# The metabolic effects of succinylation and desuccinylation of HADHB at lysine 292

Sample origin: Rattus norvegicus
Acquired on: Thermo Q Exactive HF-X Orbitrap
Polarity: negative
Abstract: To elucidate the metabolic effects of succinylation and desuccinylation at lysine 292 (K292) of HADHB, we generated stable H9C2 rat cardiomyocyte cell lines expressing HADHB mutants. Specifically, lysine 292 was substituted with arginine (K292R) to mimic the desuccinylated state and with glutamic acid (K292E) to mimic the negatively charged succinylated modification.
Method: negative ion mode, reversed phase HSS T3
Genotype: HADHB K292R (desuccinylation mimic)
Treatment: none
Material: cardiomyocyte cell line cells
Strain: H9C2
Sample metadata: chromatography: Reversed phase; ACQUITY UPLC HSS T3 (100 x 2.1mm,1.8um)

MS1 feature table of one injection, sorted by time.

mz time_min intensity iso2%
165.0181 5.82 1.5e6 -
165.0909 5.82 1.5e6 -
774.5451 5.82 7.0e5 -
116.9371 5.82 6.9e5 -
308.9570 5.82 5.0e5 -
211.0352 5.83 5.6e6 -
258.1525 5.83 3.6e6 -
269.1756 5.83 7.7e5 -
583.3790 5.83 7.7e5 -
516.2709 5.83 6.8e5 -
320.1859 5.83 5.2e5 -
207.1019 5.85 2.7e6 -
817.5787 5.85 1.4e6 -
716.5251 5.85 6.1e5 -
263.1307 5.86 6.0e6 -
197.1538 5.86 3.5e6 -
366.2410 5.86 2.1e6 -
236.9699 5.86 1.8e6 -
327.2166 5.87 5.6e6 -
195.1382 5.87 3.6e6 -
197.8076 5.87 2.7e6 -
737.5367 5.87 2.6e6 -
582.3748 5.87 2.5e6 -
687.5426 5.87 2.2e6 -
219.1387 5.87 1.9e6 -
276.1591 5.89 6.8e6 -
276.0361 5.89 4.8e6 -
149.0087 5.89 4.7e6 -
243.0528 5.89 4.6e6 -
165.0398 5.89 4.1e6 -
321.0615 5.89 4.0e6 -
177.0373 5.89 3.3e6 -
225.1106 5.89 3.1e6 -
301.1198 5.89 2.8e6 -
238.0937 5.89 2.4e6 -
199.1695 5.89 2.3e6 -
283.0495 5.89 2.2e6 -
227.0209 5.89 2.0e6 -
764.5359 5.89 1.9e6 -
739.5393 5.89 1.9e6 -
106.9797 5.89 1.7e6 -
118.9313 5.89 1.6e6 -
237.0579 5.90 6.9e6 -
217.0867 5.90 5.4e6 -
790.5586 5.90 5.4e6 -
240.0306 5.90 3.2e6 -
225.0056 5.90 2.2e6 -
322.2155 5.90 2.0e6 -
94.9795 5.90 1.9e6 -
789.6122 5.90 1.9e6 -
117.0546 5.90 1.5e6 -
130.0497 5.90 1.4e6 -
311.2231 5.90 1.2e6 -
98.0237 5.90 1.0e6 -
818.5851 5.91 4.1e6 -
141.0910 5.91 3.3e6 -
241.2164 5.91 1.4e6 -
75.0078 5.91 1.2e6 -
762.5848 5.92 5.5e6 -
816.5771 5.92 3.4e6 -
792.5727 5.92 1.6e6 -
465.3161 5.92 1.3e6 -
445.1847 5.94 2.1e6 -
844.6088 5.94 2.0e6 -
199.8044 5.94 1.2e6 -
243.0617 5.95 1.8e6 -
481.1618 5.95 1.6e6 -
237.1125 5.95 1.4e6 -
469.2615 5.96 4.3e6 -
229.0872 5.96 2.6e6 -
311.1860 5.97 6.6e6 -
102.8293 5.97 5.6e6 -
91.5165 5.97 5.6e6 -
91.7359 5.97 4.5e6 -
205.9014 5.97 4.0e6 -
118.9257 5.97 3.9e6 -
91.6280 5.97 3.7e6 -
103.0760 5.97 3.1e6 -
531.2606 5.97 2.7e6 -
206.1528 5.97 2.7e6 -
820.5974 5.97 2.6e6 -
205.9138 5.97 2.3e6 -
111.8193 5.97 1.8e6 -
191.0190 5.97 1.5e6 -
99.0077 5.97 1.5e6 -
407.2797 5.99 5.1e6 -
529.2418 5.99 3.6e6 -
501.3344 5.99 3.1e6 -
99.9247 5.99 2.7e6 -
446.2752 5.99 1.9e6 -
151.0250 5.99 1.7e6 -
507.2913 5.99 1.7e6 -
90.0267 5.99 1.5e6 -
105.0182 6.00 1.5e6 -
223.1331 6.01 3.5e6 -
377.2002 6.01 1.9e6 -
133.0647 6.01 1.5e6 -
159.1015 6.01 1.4e6 -
146.0364 6.02 4.3e6 -
494.3114 6.02 4.2e6 -
306.0768 6.02 2.8e6 -
249.1131 6.02 2.1e6 -
229.1805 6.02 2.0e6 -
169.0861 6.02 1.6e6 -
177.0380 6.02 1.1e6 -
85.0284 6.02 8.4e5 -
309.1703 6.04 4.5e6 -
225.1106 6.04 2.8e6 -
289.2302 6.04 2.3e6 -
329.2326 6.04 2.1e6 -
241.2168 6.04 1.3e6 -
291.1238 6.04 1.2e6 -
185.0812 6.04 1.1e6 -
265.1651 6.05 3.4e6 -
201.1486 6.05 3.1e6 -
239.1644 6.05 2.7e6 -
155.0257 6.05 2.3e6 -
229.1432 6.05 2.1e6 -
149.0088 6.05 1.8e6 -
172.1054 6.05 1.6e6 -
221.0660 6.05 1.4e6 -
102.0185 6.05 1.2e6 -
172.1416 6.05 8.8e5 -
155.8648 6.06 2.9e6 -
255.1601 6.06 2.6e6 -
276.1596 6.06 2.2e6 -
311.2113 6.06 1.4e6 -
282.2066 6.06 1.2e6 -
144.1201 6.07 5.0e6 -
265.1443 6.07 4.5e6 -
549.1028 6.07 2.2e6 -
103.0389 6.07 1.0e6 -
132.9453 6.07 6.9e5 -
308.1167 6.07 6.3e5 -
377.0122 6.09 6.1e6 17
153.8676 6.09 4.8e6 -
197.1539 6.09 1.4e6 -
143.0341 6.09 1.4e6 -
180.0659 6.09 1.4e6 -
225.0616 6.09 1.1e6 -
242.1757 6.09 1.0e6 -
314.2411 6.09 9.6e5 -
129.0373 6.09 9.2e5 -
142.0501 6.09 9.1e5 -
285.1704 6.09 8.7e5 -
145.0860 6.09 7.5e5 -
213.1491 6.10 6.9e6 -
269.1205 6.10 3.2e6 -
207.1022 6.10 2.8e6 -
203.1286 6.10 2.6e6 -
481.1634 6.10 2.5e6 -
194.1180 6.10 2.1e6 -
211.0353 6.10 1.7e6 -
146.0448 6.10 1.2e6 -
392.1199 6.10 9.9e5 -
131.0703 6.10 9.3e5 -
345.1469 6.10 8.6e5 -
217.0026 6.10 7.5e5 -
117.0182 6.11 4.1e6 -
505.2067 6.11 2.7e6 -
789.6087 6.11 2.0e6 -
571.2874 6.11 1.3e6 -
312.1594 6.11 1.3e6 -
775.5991 6.11 9.6e5 -
225.0067 6.11 9.4e5 -
570.2847 6.11 9.2e5 -
166.0501 6.11 7.2e5 -
154.8676 6.11 5.6e5 -
112.0506 6.12 4.7e6 -
283.1107 6.12 1.9e6 -
234.9757 6.12 1.5e6 -
287.2227 6.12 1.2e6 -
445.1847 6.12 1.1e6 -
438.2984 6.12 1.0e6 -
151.0390 6.12 5.7e5 -
104.0341 6.12 5.1e5 -
221.1536 6.14 6.4e6 -
220.1467 6.14 3.6e6 -
747.5161 6.14 1.3e6 -
118.9683 6.14 8.7e5 -
217.0869 6.14 5.6e5 -
329.1526 6.15 2.6e6 -
232.9753 6.15 1.3e6 -
765.5528 6.15 1.3e6 -
250.1440 6.15 1.1e6 -
601.3297 6.15 9.4e5 -
201.1129 6.15 9.0e5 -
127.0754 6.15 7.9e5 -
88.0030 6.15 7.9e5 -
173.1173 6.15 7.2e5 -
150.0108 6.15 6.2e5 -
453.0114 6.15 5.3e5 -
213.1853 6.15 5.3e5 -
282.2516 6.15 5.0e5 -
447.1322 6.16 9.4e5 -
159.9386 6.16 5.8e5 -
526.2933 6.17 2.3e6 -
841.5048 6.17 7.9e5 -
245.1758 6.17 6.8e5 -
465.1680 6.19 3.4e6 -
